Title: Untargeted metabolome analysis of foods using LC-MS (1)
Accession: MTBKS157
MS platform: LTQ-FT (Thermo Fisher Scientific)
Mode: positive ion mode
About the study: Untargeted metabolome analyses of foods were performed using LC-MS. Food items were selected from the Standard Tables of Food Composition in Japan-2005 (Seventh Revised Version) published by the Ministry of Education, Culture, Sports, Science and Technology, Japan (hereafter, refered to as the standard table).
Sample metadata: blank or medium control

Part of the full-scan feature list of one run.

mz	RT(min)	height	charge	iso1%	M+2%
199.988	17.46	2.4e3	-	-	-
249.206	17.57	2.6e3	-	-	-
227.983	17.61	2.3e3	-	-	-
436.342	17.64	2.8e3	-	-	-
249.206	17.87	2.7e3	-	-	-
325.210	18.09	2.7e3	-	-	-
249.206	18.13	2.5e3	-	-	-
436.341	18.24	2.7e3	-	-	-
325.210	18.43	2.2e3	-	-	-
613.800	18.47	2.5e3	-	-	-
690.525	18.47	2.3e3	-	-	-
436.342	18.51	3.1e3	1	37	-
227.983	18.74	4.0e3	-	-	-
199.988	18.74	2.6e3	-	-	-
436.341	18.93	2.4e3	-	-	-
172.169	19.01	2.3e3	-	-	-
325.210	19.13	2.3e3	-	-	-
279.159	19.36	2.4e3	-	-	-
613.791	19.36	2.3e3	-	-	-
325.210	19.40	2.5e3	-	-	-
690.502	19.47	2.2e3	-	-	-
436.341	19.58	3.4e3	1	34	-
392.287	19.58	3.0e3	-	-	-
613.781	19.58	2.2e3	-	-	-
325.210	19.62	2.2e3	-	-	-
279.159	19.86	2.2e3	-	-	-
613.804	19.93	2.2e3	-	-	-
199.987	19.97	4.7e3	-	-	-
227.982	19.97	3.9e3	-	-	-
249.206	19.97	3.2e3	-	-	-
232.979	19.97	2.2e3	-	-	-
274.006	20.00	5.8e3	-	-	-
227.981	20.00	2.6e3	-	-	-
232.980	20.00	2.5e3	-	-	-
479.849	20.00	2.3e3	-	-	-
392.287	20.08	2.6e3	-	-	-
690.546	20.08	2.4e3	-	-	-
279.159	20.27	2.2e3	-	-	-
325.210	20.34	2.3e3	-	-	-
690.531	20.34	2.3e3	-	-	-
613.810	20.34	2.1e3	-	-	-
325.210	20.52	2.5e3	-	-	-
613.821	20.62	2.4e3	-	-	-
690.547	20.62	2.3e3	-	-	-
436.342	21.09	3.0e3	-	-	-
613.807	21.21	2.3e3	-	-	-
690.529	21.28	2.2e3	-	-	-
198.185	21.36	2.1e3	-	-	-
436.341	21.39	2.9e3	-	-	-
325.210	21.47	2.5e3	-	-	-
613.818	21.47	2.3e3	-	-	-
690.545	21.50	2.2e3	-	-	-
287.221	21.58	2.4e3	-	-	-
436.341	21.62	2.7e3	-	-	-
690.560	21.77	3.0e3	-	-	-
613.807	21.88	2.2e3	-	-	-
287.221	21.92	2.3e3	-	-	-
436.342	22.03	2.9e3	1	41	-
249.206	22.07	2.3e3	-	-	-
325.210	22.30	2.2e3	-	-	-
690.545	22.41	2.3e3	-	-	-
325.210	22.49	2.4e3	-	-	-
392.287	22.53	2.8e3	-	-	-
274.006	22.57	3.0e3	-	-	-
613.832	22.68	2.1e3	-	-	-
690.534	22.79	2.2e3	-	-	-
199.988	22.83	3.4e3	-	-	-
227.983	22.83	3.0e3	-	-	-
199.987	22.83	2.4e3	-	-	-
274.006	22.83	2.2e3	-	-	-
227.982	22.83	2.2e3	-	-	-
325.210	22.87	2.2e3	-	-	-
481.132	22.90	3.0e3	-	-	-
274.006	22.90	2.6e3	-	-	-
232.980	22.90	2.4e3	-	-	-
436.342	23.13	3.4e3	-	-	-
279.159	23.20	2.5e3	-	-	-
325.210	23.28	2.4e3	-	-	-
690.562	23.28	2.3e3	-	-	-
392.287	23.43	2.6e3	-	-	-
613.820	23.50	2.4e3	-	-	-
392.287	23.65	2.6e3	-	-	-
325.210	23.65	2.3e3	-	-	-
279.159	23.65	2.2e3	-	-	-
227.983	24.01	3.0e3	-	-	-
325.210	24.01	2.3e3	-	-	-
249.206	24.12	3.2e3	-	-	-
274.006	24.23	3.2e3	-	-	-
436.341	24.23	2.8e3	-	-	-
392.287	24.31	2.9e3	-	-	-
287.221	24.35	2.2e3	-	-	-
249.206	24.77	3.0e3	-	-	-
274.006	24.93	2.2e3	-	-	-
249.206	24.97	2.7e3	-	-	-
392.287	25.13	2.9e3	-	-	-
436.342	25.21	3.4e3	1	29	-
613.841	25.33	2.4e3	-	-	-
279.159	25.37	2.2e3	-	-	-
392.287	25.48	2.8e3	-	-	-
690.555	25.52	2.3e3	-	-	-
325.210	25.56	2.2e3	-	-	-
266.232	25.80	2.3e3	-	-	-
613.805	25.88	2.4e3	-	-	-
690.527	25.88	2.3e3	-	-	-
483.720	25.88	2.3e3	-	-	-
613.828	25.92	2.2e3	-	-	-
325.210	25.96	2.3e3	-	-	-
690.546	25.96	2.2e3	-	-	-
613.814	26.04	2.3e3	-	-	-
436.341	26.15	3.0e3	-	-	-
325.210	26.19	2.4e3	-	-	-
392.287	26.31	2.8e3	-	-	-
279.159	26.31	2.6e3	-	-	-
325.210	26.50	2.2e3	-	-	-
690.549	26.54	2.5e3	-	-	-
613.822	26.57	2.4e3	-	-	-
436.342	26.88	3.2e3	1	34	-
227.983	27.20	3.2e3	-	-	-
690.530	27.24	2.5e3	-	-	-
613.810	27.32	2.2e3	-	-	-
199.988	27.66	3.5e3	-	-	-
227.983	27.66	2.9e3	-	-	-
279.159	27.66	2.5e3	-	-	-
613.804	27.78	2.5e3	-	-	-
690.527	27.78	2.2e3	-	-	-
479.849	27.93	2.1e3	-	-	-
436.341	28.12	3.0e3	-	-	-
199.988	28.23	3.2e3	-	-	-
249.206	28.33	2.7e3	-	-	-
325.210	28.33	2.6e3	-	-	-
227.983	28.33	2.2e3	-	-	-
613.789	28.37	2.7e3	-	-	-
690.510	28.37	2.6e3	-	-	-
279.159	28.37	2.4e3	-	-	-
392.287	28.48	2.4e3	-	-	-
613.815	28.55	2.3e3	-	-	-
392.287	28.70	2.8e3	-	-	-
227.983	28.81	2.5e3	-	-	-
249.205	28.84	2.3e3	-	-	-
325.210	28.92	2.1e3	-	-	-
249.206	29.06	2.7e3	-	-	-
613.787	29.10	2.3e3	-	-	-
325.210	29.36	2.2e3	-	-	-
613.812	29.39	2.6e3	-	-	-
392.287	29.43	2.7e3	-	-	-
279.159	29.50	3.0e3	-	-	-
436.341	29.58	3.0e3	-	-	-
279.159	29.69	2.4e3	-	-	-
436.341	29.87	2.7e3	-	-	-
690.526	30.02	2.4e3	-	-	-
325.210	30.44	2.6e3	-	-	-
392.287	30.48	3.1e3	-	-	-
690.561	30.48	2.1e3	-	-	-
279.159	30.52	2.4e3	-	-	-
690.539	30.59	2.3e3	-	-	-
198.185	30.69	2.2e3	-	-	-
279.159	30.73	2.4e3	-	-	-
279.159	30.90	2.3e3	-	-	-
436.342	30.93	3.6e3	1	26	-
392.287	31.06	2.8e3	-	-	-
249.206	31.22	3.5e3	-	-	-
690.542	31.22	2.4e3	-	-	-
613.827	31.55	2.2e3	-	-	-
279.159	31.58	2.9e3	-	-	-
198.185	31.84	2.2e3	-	-	-
325.210	31.87	2.3e3	-	-	-
436.341	31.91	3.0e3	-	-	-
392.287	31.98	3.0e3	-	-	-
249.206	32.06	2.8e3	-	-	-
613.814	32.09	2.2e3	-	-	-
690.532	32.09	2.2e3	-	-	-
279.158	32.13	2.6e3	-	-	-
690.547	32.20	2.8e3	-	-	-
249.206	32.27	2.2e3	-	-	-
690.561	32.27	2.2e3	-	-	-
279.159	32.30	2.7e3	-	-	-
436.341	32.56	3.7e3	-	-	-
249.206	32.59	3.0e3	-	-	-
325.210	32.59	2.6e3	-	-	-
392.288	32.96	2.5e3	-	-	-
287.221	32.96	2.4e3	-	-	-
613.817	32.99	2.6e3	-	-	-
198.184	32.99	2.1e3	-	-	-
436.341	33.06	2.6e3	-	-	-
279.159	33.06	2.4e3	-	-	-
520.461	33.10	2.6e3	1	46	-
1109.600	33.10	2.3e3	-	-	-
517.343	33.10	2.3e3	-	-	-
517.964	33.20	2.2e3	-	-	-
392.287	33.24	3.2e3	-	-	-
552.427	33.24	2.3e3	-	-	-
690.552	33.31	2.9e3	-	-	-
613.827	33.31	2.7e3	-	-	-
436.342	33.45	2.6e3	-	-	-
279.159	33.52	2.8e3	-	-	-
690.545	33.64	2.5e3	-	-	-
613.819	33.64	2.5e3	-	-	-
266.232	33.64	2.4e3	-	-	-
690.515	33.89	2.4e3	-	-	-
436.341	33.93	2.9e3	-	-	-
249.206	34.06	3.3e3	-	-	-
325.210	34.10	2.4e3	-	-	-
392.287	34.14	3.2e3	-	-	-
690.545	34.25	2.2e3	-	-	-
613.800	34.36	2.3e3	-	-	-
690.521	34.39	2.4e3	-	-	-
613.817	34.46	2.4e3	-	-	-
436.341	34.46	2.4e3	-	-	-
325.210	34.67	2.3e3	-	-	-
436.341	34.70	2.6e3	-	-	-
279.159	34.88	2.9e3	-	-	-
613.824	35.03	2.5e3	-	-	-
392.287	35.10	2.7e3	-	-	-
613.841	35.17	2.5e3	-	-	-
325.210	35.17	2.3e3	-	-	-
436.342	35.32	2.3e3	-	-	-
392.287	35.43	3.0e3	-	-	-
279.159	35.50	2.6e3	-	-	-
249.206	35.53	2.9e3	-	-	-
613.823	35.60	2.7e3	-	-	-
325.210	35.64	2.2e3	-	-	-
613.829	35.86	2.8e3	-	-	-
690.552	35.86	2.5e3	-	-	-
433.112	35.90	2.6e3	-	-	-
436.341	35.97	2.8e3	-	-	-
325.210	36.04	2.4e3	-	-	-
690.539	36.11	2.6e3	-	-	-
552.433	36.15	2.2e3	-	-	-
750.984	36.15	2.1e3	-	-	-
279.159	36.22	2.2e3	-	-	-
613.813	36.29	2.8e3	-	-	-
392.287	36.32	2.9e3	-	-	-
198.185	36.43	2.2e3	-	-	-
249.206	36.47	3.4e3	-	-	-
690.549	36.57	2.6e3	-	-	-
613.825	36.57	2.3e3	-	-	-
690.528	36.68	2.2e3	-	-	-
392.287	36.75	3.1e3	-	-	-
325.210	36.75	2.6e3	-	-	-
198.185	36.82	2.5e3	-	-	-
436.342	37.03	2.4e3	-	-	-
198.185	37.10	2.2e3	-	-	-
287.221	37.13	2.4e3	-	-	-
266.232	37.13	2.4e3	-	-	-
690.537	37.20	2.9e3	-	-	-
613.814	37.20	2.8e3	-	-	-
613.823	37.24	2.5e3	-	-	-
199.029	37.52	2.5e3	-	-	-
613.793	37.74	2.7e3	-	-	-
279.159	37.88	2.7e3	-	-	-
227.983	37.88	2.2e3	-	-	-
436.341	37.95	2.6e3	-	-	-
227.982	38.09	5.2e3	-	-	-
613.804	38.12	3.2e3	-	-	-
690.523	38.12	3.1e3	-	-	-
479.849	38.12	2.9e3	-	-	-
279.159	38.12	2.4e3	-	-	-
789.168	38.12	2.3e3	-	-	-
392.287	38.19	3.5e3	-	-	-
789.187	38.19	2.1e3	-	-	-
690.540	38.29	2.9e3	-	-	-
279.159	38.29	2.8e3	-	-	-
394.598	38.33	2.1e3	-	-	-
279.159	38.75	2.7e3	-	-	-
227.983	38.75	2.3e3	-	-	-
199.987	38.75	2.2e3	-	-	-
432.280	38.82	2.6e3	-	-	-
325.210	38.82	2.5e3	-	-	-
266.232	38.96	2.6e3	-	-	-
279.159	38.96	2.3e3	-	-	-
690.560	39.00	2.7e3	-	-	-
1109.688	39.11	2.2e3	-	-	-
227.983	39.18	2.5e3	-	-	-
436.342	39.18	2.1e3	-	-	-
199.988	39.22	4.0e3	-	-	-
613.817	39.22	3.0e3	-	-	-
690.542	39.22	2.5e3	-	-	-
287.221	39.36	2.4e3	-	-	-
690.528	39.36	2.4e3	-	-	-
325.210	39.47	2.3e3	-	-	-
266.232	39.50	2.5e3	-	-	-
198.185	39.73	2.8e3	-	-	-
249.206	39.80	3.9e3	-	-	-
552.429	39.80	2.1e3	-	-	-
325.210	39.83	3.1e3	-	-	-
199.988	40.02	4.7e3	-	-	-
199.987	40.02	3.2e3	-	-	-
227.982	40.02	2.6e3	-	-	-
476.306	40.06	3.6e3	-	-	-
613.810	40.13	2.3e3	-	-	-
690.548	40.20	2.8e3	-	-	-
227.983	40.20	2.4e3	-	-	-
613.832	40.23	2.8e3	-	-	-
279.159	40.23	2.7e3	-	-	-
392.287	40.63	3.7e3	-	-	-
690.536	40.67	2.6e3	-	-	-
552.433	40.67	2.3e3	-	-	-
789.183	40.67	2.1e3	-	-	-
325.210	40.74	2.7e3	-	-	-
279.159	40.80	2.6e3	-	-	-
690.559	40.87	2.9e3	-	-	-
266.232	40.87	2.3e3	-	-	-
552.450	40.87	2.1e3	-	-	-
392.287	40.98	3.6e3	-	-	-
520.332	41.05	5.3e3	1	28	-
436.341	41.08	2.4e3	-	-	-
249.206	41.18	3.3e3	-	-	-
199.029	41.26	2.3e3	-	-	-
325.210	41.35	2.4e3	-	-	-
520.336	41.35	2.3e3	-	-	-
1109.760	41.55	2.1e3	-	-	-
392.287	41.58	3.2e3	-	-	-
325.210	41.58	2.4e3	-	-	-
480.169	41.58	2.4e3	-	-	-
613.819	41.61	2.6e3	-	-	-
242.034	41.71	3.9e3	-	-	-
392.287	41.74	4.0e3	-	-	-
1109.780	41.74	2.4e3	-	-	-
552.429	41.74	2.2e3	-	-	-
690.519	41.80	3.9e3	-	-	-
613.795	41.80	3.2e3	-	-	-
519.584	41.80	2.9e3	-	-	-
242.035	41.80	2.3e3	-	-	-
552.417	41.84	2.6e3	-	-	-
394.589	41.84	2.2e3	-	-	-
249.206	41.93	3.4e3	-	-	-
547.331	41.97	2.3e3	-	-	-
325.210	42.07	2.2e3	-	-	-
199.029	42.21	2.7e3	-	-	-
613.811	42.21	2.2e3	-	-	-
279.159	42.24	2.5e3	-	-	-
613.838	42.41	3.5e3	-	-	-
690.564	42.41	3.2e3	-	-	-
690.549	42.58	3.0e3	-	-	-
613.822	42.58	2.7e3	-	-	-
325.210	42.71	2.8e3	-	-	-
613.805	42.81	3.2e3	-	-	-
690.527	42.81	3.0e3	-	-	-
198.185	42.81	2.3e3	-	-	-
591.358	42.81	2.3e3	-	-	-
436.342	42.88	2.6e3	-	-	-
394.601	42.94	2.2e3	-	-	-
789.183	42.94	2.1e3	-	-	-
249.206	42.98	3.8e3	-	-	-
552.432	42.98	2.3e3	-	-	-
1109.867	43.01	2.2e3	-	-	-
198.185	43.04	2.7e3	-	-	-
392.287	43.14	3.5e3	-	-	-
266.232	43.14	2.2e3	-	-	-
690.551	43.37	3.3e3	-	-	-
279.159	43.37	2.7e3	-	-	-
552.447	43.37	2.1e3	-	-	-
613.826	43.40	3.3e3	-	-	-
325.210	43.40	2.7e3	-	-	-
249.206	43.46	3.6e3	-	-	-
690.529	43.49	2.8e3	-	-	-
613.807	43.52	2.8e3	-	-	-
266.232	43.56	2.6e3	-	-	-
613.816	43.65	2.6e3	-	-	-
690.540	43.65	2.4e3	-	-	-
198.185	43.80	2.8e3	-	-	-
325.210	43.80	2.6e3	-	-	-
613.807	43.83	3.0e3	-	-	-
279.159	44.00	2.6e3	-	-	-
392.287	44.04	3.5e3	-	-	-
613.827	44.07	3.1e3	-	-	-
450.503	44.07	2.9e3	-	-	-
552.449	44.07	2.4e3	-	-	-
249.206	44.17	2.9e3	-	-	-
690.553	44.20	3.1e3	-	-	-
613.838	44.20	2.3e3	-	-	-
789.201	44.20	2.3e3	-	-	-
696.436	44.30	5.1e3	1	32	-
198.185	44.33	2.5e3	-	-	-
325.210	44.40	2.5e3	-	-	-
249.206	44.51	2.8e3	-	-	-
613.818	44.51	2.7e3	-	-	-
690.543	44.51	2.5e3	-	-	-
394.611	44.54	2.2e3	-	-	-
199.988	44.58	2.6e3	-	-	-
279.159	44.62	2.2e3	-	-	-
392.287	44.65	3.3e3	-	-	-
1110.000	44.65	2.3e3	-	-	-
690.564	44.89	3.3e3	-	-	-
613.843	44.89	3.1e3	-	-	-
266.232	44.89	3.1e3	-	-	-
552.460	44.89	2.5e3	-	-	-
424.972	44.89	2.2e3	-	-	-
199.988	44.93	3.7e3	-	-	-
392.287	44.93	3.3e3	-	-	-
199.987	44.93	2.9e3	-	-	-
740.461	44.93	2.9e3	-	-	-
690.585	44.93	2.8e3	-	-	-
249.206	45.11	3.2e3	-	-	-
325.210	45.11	2.5e3	-	-	-
613.833	45.15	3.4e3	-	-	-
613.861	45.22	2.7e3	-	-	-
392.287	45.26	3.6e3	-	-	-
279.159	45.26	2.5e3	-	-	-
613.823	45.51	3.0e3	-	-	-
